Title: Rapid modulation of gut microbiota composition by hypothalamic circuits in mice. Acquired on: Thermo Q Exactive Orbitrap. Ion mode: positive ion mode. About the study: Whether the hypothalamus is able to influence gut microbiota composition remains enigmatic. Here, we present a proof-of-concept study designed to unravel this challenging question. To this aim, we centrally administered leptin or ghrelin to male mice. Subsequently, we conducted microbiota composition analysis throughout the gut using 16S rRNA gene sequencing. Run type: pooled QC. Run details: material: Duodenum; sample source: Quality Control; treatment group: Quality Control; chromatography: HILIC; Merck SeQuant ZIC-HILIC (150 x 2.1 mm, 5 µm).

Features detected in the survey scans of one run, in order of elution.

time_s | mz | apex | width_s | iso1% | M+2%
177 | 203.1026 | 1.1e5 | 20 | - | -
177 | 163.0555 | 8.3e4 | 16 | - | -
177 | 162.1125 | 7.5e4 | 33 | - | -
177 | 679.3406 | 7.3e4 | 13 | - | -
177 | 242.1021 | 6.2e4 | 13 | - | -
177 | 264.0535 | 5.5e4 | 13 | - | -
177 | 106.0685 | 3.5e4 | 33 | - | -
177 | 400.3206 | 3.3e4 | 56 | - | -
177 | 200.1029 | 2.6e4 | 131 | - | -
177 | 170.0962 | 2.5e4 | 66 | - | -
177 | 406.2946 | 2.3e4 | 23 | - | -
177 | 192.0767 | 2.2e4 | 26 | - | -
180 | 210.1487 | 5.0e5 | 16 | 12 | -
180 | 233.1129 | 3.0e5 | 13 | - | -
180 | 120.0655 | 2.2e5 | 278 | - | -
180 | 215.1025 | 2.0e5 | 16 | - | -
180 | 83.0397 | 1.9e5 | 20 | - | -
180 | 317.1888 | 1.4e5 | 13 | - | -
180 | 406.1703 | 1.1e5 | 13 | - | -
180 | 272.1602 | 1.0e5 | 23 | - | -
180 | 108.0808 | 9.0e4 | 26 | - | -
180 | 343.1971 | 6.6e4 | 20 | - | -
180 | 211.1328 | 5.3e4 | 16 | - | -
180 | 263.0694 | 4.9e4 | 23 | - | -
180 | 95.0635 | 4.8e4 | 20 | - | -
180 | 420.3316 | 3.8e4 | 79 | - | -
180 | 243.1336 | 3.7e4 | 33 | - | -
180 | 105.0447 | 2.3e4 | 46 | - | -
183 | 326.3777 | 9.6e5 | 10 | - | -
183 | 496.2721 | 7.3e5 | 23 | 26 | -
183 | 208.0602 | 1.8e5 | 13 | - | -
183 | 321.1960 | 7.7e4 | 16 | - | -
183 | 375.1292 | 6.3e4 | 20 | - | -
183 | 638.6072 | 6.3e4 | 13 | - | -
183 | 531.3417 | 4.5e4 | 23 | - | -
183 | 138.0661 | 4.1e4 | 33 | - | -
183 | 83.0707 | 2.8e4 | 39 | - | -
183 | 177.1021 | 2.2e4 | 55 | - | -
187 | 514.2830 | 9.5e5 | 20 | 36 | -
187 | 102.0913 | 7.5e5 | 23 | - | -
187 | 137.0457 | 7.2e5 | 23 | - | -
187 | 537.2985 | 3.3e4 | 13 | - | -
190 | 496.3084 | 1.6e5 | 20 | - | -
190 | 162.1276 | 1.2e5 | 23 | - | -
190 | 131.0815 | 4.8e4 | 46 | - | -
190 | 81.0648 | 4.1e4 | 39 | - | -
190 | 198.0760 | 4.0e4 | 29 | - | -
190 | 330.2994 | 3.2e4 | 20 | - | -
190 | 433.2832 | 2.4e4 | 62 | - | -
193 | 76.0736 | 3.1e5 | 13 | - | -
193 | 83.0401 | 2.4e5 | 49 | - | -
193 | 226.1436 | 1.5e5 | 16 | - | -
193 | 157.0971 | 1.0e5 | 20 | - | -
193 | 158.0811 | 4.1e4 | 13 | - | -
193 | 167.0927 | 2.1e4 | 55 | - | -
197 | 123.0553 | 1.0e6 | 23 | - | -
197 | 515.3146 | 9.4e5 | 16 | 33 | -
197 | 104.0705 | 6.8e5 | 75 | 6 | -
197 | 61.0270 | 5.1e5 | 13 | - | -
197 | 375.1868 | 3.2e5 | 16 | - | -
197 | 182.1538 | 2.6e5 | 13 | - | -
197 | 240.1956 | 2.2e5 | 13 | - | -
197 | 529.2939 | 2.0e5 | 13 | 32 | -
197 | 480.2775 | 1.9e5 | 13 | - | -
197 | 92.0024 | 1.8e5 | 13 | - | -
197 | 66.0340 | 1.7e5 | 223 | - | -
197 | 240.0686 | 1.5e5 | 13 | - | -
197 | 290.2841 | 1.5e5 | 13 | - | -
197 | 371.2283 | 1.3e5 | 16 | - | -
197 | 300.1915 | 1.2e5 | 16 | - | -
197 | 76.0757 | 7.0e4 | 58 | - | -
197 | 517.2938 | 5.4e4 | 23 | - | -
197 | 180.0878 | 5.0e4 | 26 | - | -
197 | 212.1392 | 4.8e4 | 39 | - | -
197 | 288.1549 | 4.2e4 | 13 | - | -
197 | 564.3577 | 3.9e4 | 42 | - | -
197 | 222.1344 | 3.8e4 | 72 | - | -
197 | 252.1590 | 3.7e4 | 26 | - | -
197 | 198.1487 | 3.6e4 | 52 | - | -
197 | 280.2632 | 3.5e4 | 134 | - | -
197 | 348.2893 | 3.5e4 | 33 | - | -
197 | 83.0732 | 3.3e4 | 69 | - | -
197 | 117.0658 | 3.2e4 | 26 | - | -
197 | 154.0862 | 2.7e4 | 26 | - | -
197 | 172.1080 | 2.6e4 | 26 | - | -
200 | 63.0440 | 6.5e5 | 13 | - | -
200 | 72.0808 | 6.3e5 | 46 | - | -
200 | 152.0705 | 3.6e5 | 13 | - | -
200 | 304.1498 | 2.4e5 | 16 | - | -
200 | 102.0628 | 2.4e5 | 16 | - | -
200 | 228.1956 | 1.7e5 | 33 | - | -
200 | 125.0961 | 1.5e5 | 42 | - | -
200 | 527.3678 | 1.2e5 | 13 | - | -
200 | 560.3354 | 1.1e5 | 13 | - | -
200 | 714.5059 | 9.7e4 | 26 | 35 | -
200 | 110.0600 | 7.5e4 | 20 | - | -
200 | 227.1023 | 6.4e4 | 26 | - | -
200 | 286.1397 | 6.3e4 | 20 | - | -
200 | 201.0869 | 6.1e4 | 13 | - | -
200 | 416.2274 | 6.0e4 | 36 | - | -
200 | 397.2438 | 5.1e4 | 19 | - | -
200 | 698.3524 | 4.7e4 | 26 | - | -
200 | 170.0924 | 4.5e4 | 52 | - | -
200 | 499.2914 | 4.4e4 | 23 | - | -
200 | 208.1332 | 4.3e4 | 43 | - | -
200 | 182.0923 | 2.7e4 | 46 | - | -
200 | 95.0355 | 2.5e4 | 131 | - | -
203 | 125.0149 | 8.6e4 | 13 | - | -
203 | 303.1734 | 8.4e4 | 16 | - | -
203 | 166.0417 | 6.9e4 | 16 | - | -
203 | 242.1385 | 4.6e4 | 19 | - | -
206 | 320.1271 | 3.4e5 | 13 | - | -
206 | 298.3465 | 3.2e5 | 10 | - | -
206 | 207.0570 | 1.6e5 | 13 | - | -
206 | 168.0655 | 7.3e4 | 52 | - | -
206 | 357.2127 | 6.3e4 | 13 | - | -
206 | 742.5372 | 5.8e4 | 33 | - | -
206 | 160.0967 | 2.7e4 | 46 | - | -
206 | 516.2984 | 2.0e4 | 23 | - | -
210 | 423.1977 | 5.7e5 | 16 | 21 | 6
210 | 240.0356 | 3.4e5 | 20 | - | -
210 | 190.0709 | 3.0e5 | 13 | - | -
210 | 220.1000 | 2.5e5 | 20 | - | -
210 | 486.2331 | 2.5e5 | 16 | 26 | -
210 | 283.1033 | 2.0e5 | 13 | - | -
210 | 104.0528 | 9.2e4 | 20 | - | -
213 | 139.0502 | 6.0e5 | 16 | - | -
213 | 104.0705 | 5.5e5 | 23 | - | -
213 | 136.1121 | 9.5e4 | 23 | - | -
213 | 224.1071 | 9.4e4 | 20 | - | -
213 | 176.0375 | 8.7e4 | 26 | - | -
213 | 148.0604 | 7.5e4 | 13 | - | -
213 | 240.1591 | 6.7e4 | 13 | - | -
213 | 134.0267 | 5.0e4 | 23 | - | -
213 | 164.1069 | 3.0e4 | 59 | - | -
213 | 165.1122 | 2.1e4 | 36 | - | -
213 | 99.0634 | 2.1e4 | 23 | - | -
216 | 353.0830 | 8.1e5 | 13 | 15 | -
216 | 180.1382 | 5.8e5 | 16 | 12 | -
216 | 137.0457 | 5.6e5 | 26 | - | -
216 | 368.3518 | 3.7e5 | 10 | 29 | -
216 | 690.5060 | 1.4e5 | 33 | 35 | -
216 | 162.1276 | 1.4e5 | 13 | - | -
216 | 272.1238 | 1.3e5 | 16 | - | -
216 | 126.0661 | 1.1e5 | 23 | - | -
216 | 718.5375 | 9.7e4 | 39 | 44 | -
216 | 343.1972 | 8.6e4 | 13 | - | -
216 | 454.2659 | 8.2e4 | 10 | - | -
216 | 232.1806 | 8.2e4 | 16 | - | -
216 | 240.1226 | 5.5e4 | 13 | - | -
216 | 256.2995 | 4.8e4 | 13 | - | -
216 | 716.5199 | 4.0e4 | 33 | - | -
216 | 512.2673 | 3.4e4 | 20 | - | -
216 | 182.9851 | 2.8e4 | 26 | - | -
216 | 302.1708 | 2.4e4 | 13 | - | -
216 | 548.3247 | 2.3e4 | 26 | - | -
216 | 161.1072 | 2.2e4 | 23 | - | -
216 | 227.1752 | 2.1e4 | 26 | - | -
219 | 342.3361 | 8.8e5 | 13 | - | -
219 | 366.3362 | 4.9e5 | 13 | - | -
219 | 647.3392 | 1.7e5 | 16 | 36 | -
219 | 140.0705 | 1.6e5 | 16 | - | -
219 | 465.2853 | 1.4e5 | 49 | - | -
219 | 331.1607 | 5.9e4 | 13 | - | -
223 | 133.0607 | 7.6e5 | 10 | - | -
223 | 367.2375 | 1.6e5 | 16 | - | -
223 | 115.0502 | 1.3e5 | 13 | - | -
223 | 257.1129 | 1.2e5 | 20 | - | -
223 | 651.3462 | 8.7e4 | 16 | - | -
223 | 517.3469 | 8.6e4 | 36 | - | -
223 | 256.2633 | 7.7e4 | 16 | - | -
223 | 131.0161 | 7.0e4 | 16 | - | -
223 | 151.0464 | 6.4e4 | 19 | - | -
226 | 234.0792 | 9.3e5 | 16 | - | -
226 | 154.1225 | 3.9e5 | 16 | 8 | -
226 | 400.3781 | 1.8e5 | 13 | - | -
226 | 306.1113 | 1.6e5 | 16 | - | -
226 | 251.1058 | 1.4e5 | 16 | - | -
226 | 240.1955 | 1.2e5 | 13 | - | -
226 | 522.2858 | 4.0e4 | 49 | - | -
229 | 228.2684 | 6.8e5 | 19 | 17 | -
229 | 464.2821 | 4.8e5 | 49 | - | -
229 | 414.3726 | 4.3e5 | 13 | - | -
229 | 428.3884 | 4.3e5 | 13 | 31 | -
229 | 152.1069 | 3.6e5 | 26 | 11 | -
229 | 222.1851 | 1.5e5 | 16 | - | -
229 | 446.2242 | 1.4e5 | 13 | 24 | -
229 | 426.3726 | 9.9e4 | 16 | - | -
229 | 212.1280 | 6.6e4 | 16 | - | -
229 | 498.3248 | 5.6e4 | 16 | - | -
229 | 286.1759 | 5.1e4 | 13 | - | -
229 | 517.3818 | 3.3e4 | 13 | - | -
229 | 206.1538 | 2.8e4 | 16 | - | -
229 | 466.2769 | 2.2e4 | 20 | - | -
232 | 482.2931 | 4.6e5 | 42 | 27 | -
232 | 60.0447 | 3.9e5 | 52 | - | -
232 | 221.1105 | 3.4e5 | 13 | - | -
232 | 372.3468 | 2.1e5 | 10 | - | -
232 | 144.1747 | 1.8e5 | 13 | - | -
232 | 520.3296 | 1.5e5 | 23 | 17 | -
